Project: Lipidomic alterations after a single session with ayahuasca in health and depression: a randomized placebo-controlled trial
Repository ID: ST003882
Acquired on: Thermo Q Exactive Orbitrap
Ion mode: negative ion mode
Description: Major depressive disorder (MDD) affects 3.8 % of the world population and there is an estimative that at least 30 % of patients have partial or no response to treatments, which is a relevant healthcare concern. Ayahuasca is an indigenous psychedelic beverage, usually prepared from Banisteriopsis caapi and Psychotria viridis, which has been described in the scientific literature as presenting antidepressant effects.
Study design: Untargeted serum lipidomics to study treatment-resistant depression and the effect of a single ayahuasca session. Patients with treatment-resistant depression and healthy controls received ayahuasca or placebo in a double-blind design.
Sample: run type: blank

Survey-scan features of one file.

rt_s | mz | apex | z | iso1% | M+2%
733 | 267.1239 | 2.3e5 | - | - | -
733 | 397.3323 | 2.3e5 | - | - | -
733 | 287.9945 | 2.1e5 | - | - | -
733 | 380.1572 | 2.1e5 | - | - | -
733 | 425.3642 | 2.0e5 | - | - | -
733 | 329.1974 | 1.9e5 | - | - | -
733 | 151.0765 | 1.7e5 | - | - | -
733 | 141.0922 | 1.6e5 | - | - | -
733 | 353.2700 | 1.5e5 | - | - | -
734 | 187.0977 | 4.0e5 | - | - | -
734 | 383.2806 | 3.3e5 | - | - | -
734 | 206.9946 | 3.3e5 | - | - | -
734 | 311.2594 | 2.8e5 | - | - | -
734 | 214.1532 | 2.5e5 | - | - | -
734 | 135.0453 | 2.3e5 | - | - | -
734 | 228.0409 | 2.2e5 | - | - | -
734 | 351.2209 | 2.1e5 | - | - | -
734 | 413.3274 | 1.9e5 | - | - | -
734 | 240.1606 | 1.5e5 | - | - | -
735 | 287.1139 | 4.4e5 | - | - | -
735 | 339.3268 | 4.3e5 | - | - | -
735 | 433.2084 | 4.1e5 | - | - | -
735 | 313.2387 | 3.8e5 | - | - | -
735 | 257.2124 | 3.8e5 | - | - | -
735 | 417.2497 | 3.7e5 | - | - | -
735 | 367.2855 | 3.3e5 | - | - | -
735 | 296.0656 | 3.1e5 | - | - | -
735 | 257.1762 | 2.7e5 | - | - | -
735 | 139.0765 | 2.6e5 | - | - | -
735 | 494.2246 | 2.4e5 | - | - | -
735 | 269.1029 | 2.4e5 | - | - | -
735 | 166.0874 | 2.2e5 | - | - | -
735 | 547.3116 | 1.8e5 | - | - | -
735 | 277.1295 | 1.7e5 | - | - | -
736 | 467.3121 | 4.4e5 | - | - | -
736 | 327.1908 | 3.4e5 | - | - | -
736 | 256.2002 | 3.0e5 | - | - | -
736 | 661.5487 | 2.9e5 | - | - | -
736 | 392.1563 | 2.4e5 | - | - | -
736 | 131.0714 | 1.8e5 | - | - | -
736 | 227.0927 | 3.9e5 | - | - | -
736 | 371.1714 | 3.8e5 | - | - | -
736 | 279.1007 | 1.8e5 | - | - | -
736 | 330.1645 | 1.6e5 | - | - | -
737 | 403.2341 | 4.1e5 | - | - | -
737 | 377.1824 | 2.4e5 | - | - | -
737 | 445.2082 | 2.2e5 | - | - | -
738 | 155.1078 | 3.5e5 | - | - | -
738 | 144.1110 | 2.2e5 | - | - | -
738 | 255.1241 | 4.2e5 | - | - | -
738 | 213.0157 | 3.2e5 | - | - | -
738 | 431.2652 | 1.8e5 | - | - | -
738 | 186.0312 | 1.6e5 | - | - | -
739 | 127.0401 | 2.4e5 | - | - | -
739 | 283.1189 | 2.2e5 | - | - | -
739 | 194.9887 | 2.1e5 | - | - | -
739 | 282.2522 | 2.0e5 | - | - | -
739 | 475.2911 | 1.9e5 | - | - | -
739 | 475.1748 | 1.8e5 | - | - | -
739 | 621.0013 | 1.7e5 | - | - | -
739 | 377.9669 | 1.7e5 | - | - | -
739 | 275.1138 | 1.5e5 | - | - | -
740 | 212.1294 | 4.4e5 | - | - | -
740 | 305.1760 | 3.3e5 | - | - | -
740 | 391.2343 | 2.2e5 | - | - | -
741 | 207.0662 | 1.8e5 | - | - | -
741 | 383.3168 | 1.7e5 | - | - | -
741 | 365.1374 | 4.4e5 | - | - | -
741 | 229.1809 | 3.7e5 | - | - | -
741 | 187.1341 | 3.3e5 | - | - | -
741 | 112.0769 | 2.6e5 | - | - | -
741 | 395.1840 | 2.4e5 | - | - | -
741 | 431.1917 | 2.0e5 | - | - | -
741 | 245.1759 | 1.9e5 | - | - | -
741 | 258.9843 | 1.5e5 | - | - | -
742 | 343.1402 | 2.5e5 | - | - | -
742 | 126.9051 | 2.0e5 | - | - | -
742 | 447.2711 | 1.9e5 | - | - | -
742 | 328.1840 | 1.6e5 | - | - | -
742 | 261.1708 | 1.5e5 | - | - | -
743 | 110.9758 | 2.3e5 | - | - | -
743 | 314.1688 | 1.6e5 | - | - | -
743 | 285.1347 | 3.5e5 | - | - | -
743 | 159.1027 | 2.7e5 | - | - | -
743 | 201.1498 | 1.8e5 | - | - | -
744 | 343.1764 | 4.0e5 | - | - | -
744 | 198.1136 | 3.4e5 | - | - | -
744 | 150.0019 | 2.5e5 | - | - | -
744 | 137.0608 | 2.3e5 | - | - | -
744 | 489.1910 | 2.2e5 | - | - | -
744 | 165.0670 | 2.2e5 | - | - | -
744 | 231.1239 | 2.2e5 | - | - | -
744 | 117.0558 | 2.2e5 | - | - | -
744 | 403.2701 | 2.0e5 | - | - | -
744 | 253.0850 | 1.9e5 | - | - | -
744 | 422.2051 | 1.9e5 | - | - | -
744 | 385.2961 | 1.9e5 | - | - | -
744 | 302.9990 | 1.9e5 | - | - | -
744 | 128.0354 | 1.8e5 | - | - | -
744 | 425.3641 | 1.6e5 | - | - | -
